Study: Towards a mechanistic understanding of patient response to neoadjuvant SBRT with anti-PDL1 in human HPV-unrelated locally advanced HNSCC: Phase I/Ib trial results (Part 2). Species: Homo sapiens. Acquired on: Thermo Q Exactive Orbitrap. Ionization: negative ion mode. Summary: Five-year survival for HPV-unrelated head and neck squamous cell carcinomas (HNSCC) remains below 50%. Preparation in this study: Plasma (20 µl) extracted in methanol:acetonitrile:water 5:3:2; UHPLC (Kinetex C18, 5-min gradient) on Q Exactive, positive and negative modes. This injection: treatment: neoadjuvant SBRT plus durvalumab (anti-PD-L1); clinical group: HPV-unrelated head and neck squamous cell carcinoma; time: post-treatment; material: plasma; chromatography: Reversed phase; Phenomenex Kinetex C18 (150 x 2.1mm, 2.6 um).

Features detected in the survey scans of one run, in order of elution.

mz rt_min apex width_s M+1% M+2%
140.045 3.78 3.4e4 2 - -
180.077 3.78 3.2e4 2 - -
232.924 3.78 3.1e4 3 - -
193.072 3.78 3.0e4 2 - -
225.186 3.78 2.9e4 2 - -
150.030 3.78 2.9e4 3 - -
174.066 3.78 2.9e4 2 - -
176.082 3.78 2.8e4 3 - -
251.105 3.78 2.8e4 3 - -
500.278 3.78 2.7e4 3 - -
221.081 3.78 2.6e4 3 - -
152.082 3.78 2.5e4 2 - -
790.564 3.78 2.5e4 2 - -
138.018 3.78 2.4e4 10 - -
169.086 3.78 2.4e4 5 - -
229.108 3.78 2.2e4 5 - -
192.077 3.78 2.1e4 9 - -
153.066 3.78 2.0e4 4 - -
231.087 3.78 2.0e4 4 - -
135.894 3.78 1.6e5 3 - -
241.144 3.78 1.4e5 2 - -
200.892 3.78 1.4e5 1 - -
171.102 3.78 1.3e5 3 - -
197.901 3.78 1.1e5 1 - -
165.018 3.78 1.1e5 3 - -
174.953 3.78 1.0e5 2 - -
211.921 3.78 9.0e4 3 - -
132.899 3.78 7.4e4 3 - -
240.160 3.78 7.2e4 2 - -
201.113 3.78 7.0e4 3 - -
295.807 3.78 6.9e4 2 - -
229.144 3.78 6.3e4 2 - -
215.128 3.78 6.2e4 2 - -
253.809 3.78 6.1e4 3 - -
145.086 3.78 5.7e4 3 - -
137.891 3.78 5.5e4 3 - -
277.874 3.78 4.6e4 1 - -
187.009 3.78 4.2e4 2 - -
125.899 3.78 3.5e4 2 - -
227.128 3.78 3.3e4 2 - -
203.128 3.78 3.1e4 5 - -
231.123 3.78 3.0e4 6 - -
116.070 3.78 3.0e4 9 - -
234.920 3.78 2.7e4 4 - -
189.112 3.78 2.7e4 5 - -
156.000 3.78 2.5e4 10 - -
257.139 3.78 2.5e4 2 - -
245.139 3.78 2.4e4 4 - -
199.097 3.78 2.4e4 3 - -
217.108 3.78 2.2e4 4 - -
566.383 3.78 2.2e4 3 - -
243.124 3.78 2.1e4 5 - -
273.135 3.78 2.0e4 2 - -
259.119 3.78 1.9e4 3 - -
176.948 3.79 1.8e5 5 - -
73.028 3.79 1.4e5 18 - -
243.160 3.79 1.4e5 2 - -
303.145 3.79 1.3e5 5 - -
173.117 3.79 1.1e5 4 - -
185.117 3.79 4.6e4 6 - -
275.055 3.79 4.4e4 4 - -
257.176 3.79 4.2e4 2 - -
227.201 3.79 4.0e4 14 - -
88.039 3.79 3.9e4 4 - -
269.176 3.79 3.6e4 2 - -
199.133 3.79 3.5e4 2 - -
160.024 3.79 2.9e4 2 - -
138.969 3.79 2.8e4 2 - -
259.155 3.79 2.7e4 5 - -
301.202 3.79 2.5e4 2 - -
145.031 3.79 2.3e4 7 - -
283.192 3.80 1.2e5 2 - -
282.207 3.80 1.1e5 2 - -
174.040 3.80 8.3e4 4 - -
348.997 3.80 4.7e4 9 - -
130.086 3.80 4.2e4 6 - -
293.176 3.80 3.4e4 2 - -
351.997 3.80 2.2e4 5 - -
273.171 3.80 2.2e4 3 - -
183.102 3.80 1.7e4 8 - -
347.003 3.80 1.4e5 10 - -
187.133 3.80 1.1e5 4 - -
156.996 3.80 6.0e4 4 - -
201.149 3.80 5.6e4 4 - -
540.331 3.80 5.2e4 5 - -
172.997 3.80 4.7e4 6 - -
285.207 3.80 3.8e4 2 - -
964.479 3.80 3.7e4 2 - -
229.180 3.80 3.2e4 5 - -
98.954 3.80 3.2e4 5 - -
215.165 3.80 3.0e4 4 - -
329.288 3.80 3.0e4 2 - -
241.074 3.80 2.9e4 14 - -
243.196 3.80 2.8e4 5 - -
213.149 3.80 2.7e4 2 - -
173.957 3.80 2.6e4 9 - -
287.223 3.80 2.0e4 6 - -
164.071 3.80 2.0e4 2 - -
112.936 3.80 1.8e4 4 - -
173.995 3.80 1.8e4 10 - -
104.034 3.80 1.2e4 4 - -
957.198 3.81 1.9e4 2 - -
227.165 3.81 1.9e4 2 - -
161.889 3.81 1.3e4 3 - -
144.110 3.81 1.3e4 3 - -
93.000 3.82 1.7e4 7 - -
215.009 3.82 9.0e4 9 - -
236.916 3.82 7.8e4 5 - -
206.905 3.82 1.4e4 12 - -
285.989 3.83 1.8e5 7 - -
146.023 3.83 4.6e4 26 - -
196.885 3.83 3.4e4 4 - -
204.903 3.83 3.2e4 21 - -
202.903 3.83 2.8e4 7 - -
376.226 3.83 2.8e4 6 - -
307.958 3.83 1.4e4 7 - -
76.969 3.84 1.5e5 16 - -
299.099 3.84 1.1e5 12 - -
171.138 3.84 1.1e5 7 - -
580.326 3.84 7.4e4 5 31 -
231.160 3.84 4.3e4 6 - -
274.879 3.84 4.1e4 10 - -
558.333 3.84 3.7e4 7 - -
593.479 3.84 3.3e4 3 - -
818.554 3.84 3.3e4 5 50 -
269.212 3.84 2.7e4 7 - -
437.267 3.84 2.5e4 4 - -
158.992 3.84 2.4e4 5 - -
240.907 3.84 2.3e4 6 - -
273.207 3.84 2.2e4 5 - -
354.852 3.84 2.2e4 7 - -
164.888 3.84 2.1e4 6 - -
352.856 3.84 2.1e4 3 - -
259.191 3.84 2.1e4 6 - -
173.496 3.84 2.0e4 7 - -
763.560 3.84 1.9e4 6 57 -
144.044 3.84 1.9e4 14 - -
316.890 3.84 1.8e4 12 - -
167.019 3.84 1.5e4 14 - -
346.056 3.84 1.4e4 13 - -
239.911 3.84 1.4e4 3 - -
257.212 3.84 1.4e4 2 - -
227.041 3.84 1.1e4 11 - -
846.585 3.84 1.1e4 2 - -
241.180 3.84 1.1e4 3 - -
292.900 3.84 1.1e4 4 - -
297.244 3.84 1.1e4 4 - -
169.061 3.84 1.1e4 5 - -
178.944 3.85 1.0e5 6 - -
238.911 3.85 8.7e4 5 - -
199.896 3.85 7.0e4 3 - -
278.870 3.85 4.6e4 3 - -
271.228 3.85 4.3e4 6 - -
277.874 3.85 4.1e4 5 - -
299.044 3.85 3.0e4 8 - -
240.077 3.85 2.8e4 12 - -
820.568 3.85 2.1e4 5 - -
241.217 3.85 2.0e4 13 - -
640.292 3.85 1.8e4 5 - -
842.554 3.85 1.6e4 4 - -
215.067 3.85 1.4e4 13 - -
174.933 3.85 1.1e4 5 - -
378.241 3.85 1.2e5 5 23 -
164.010 3.85 6.7e4 13 - -
185.154 3.85 3.0e4 9 - -
99.970 3.85 1.8e4 5 - -
606.341 3.85 1.4e4 4 - -
137.995 3.85 1.3e4 7 - -
329.030 3.86 1.2e5 12 - -
221.121 3.86 1.1e5 18 11 -
240.870 3.86 1.0e5 20 - -
237.871 3.86 6.9e4 22 - -
234.872 3.86 6.4e4 16 - -
236.870 3.86 4.1e4 14 - -
112.987 3.86 2.2e4 6 - -
604.362 3.86 1.8e4 5 - -
201.892 3.86 1.5e4 4 - -
203.904 3.86 1.5e4 6 - -
114.935 3.87 1.1e5 8 - -
200.892 3.87 1.1e5 5 - -
200.903 3.87 1.5e4 19 - -
380.257 3.87 1.2e4 8 - -
238.870 3.88 7.2e4 22 - -
239.871 3.88 3.9e4 17 - -
345.002 3.88 1.8e4 10 - -
164.894 3.89 1.9e5 25 - -
66.016 3.89 7.5e4 20 - -
242.872 3.89 4.8e4 19 - -
161.099 3.89 4.6e4 11 - -
133.013 3.89 4.2e4 10 - -
147.029 3.89 3.1e4 11 - -
171.909 3.89 2.6e4 8 - -
201.904 3.89 2.0e4 24 - -
221.066 3.89 1.8e4 12 - -
595.494 3.89 1.5e4 2 - -
306.960 3.89 1.5e4 9 - -
116.958 3.89 1.4e4 3 - -
493.390 3.89 1.3e4 2 - -
181.013 3.89 1.3e4 8 - -
233.077 3.89 1.1e4 11 - -
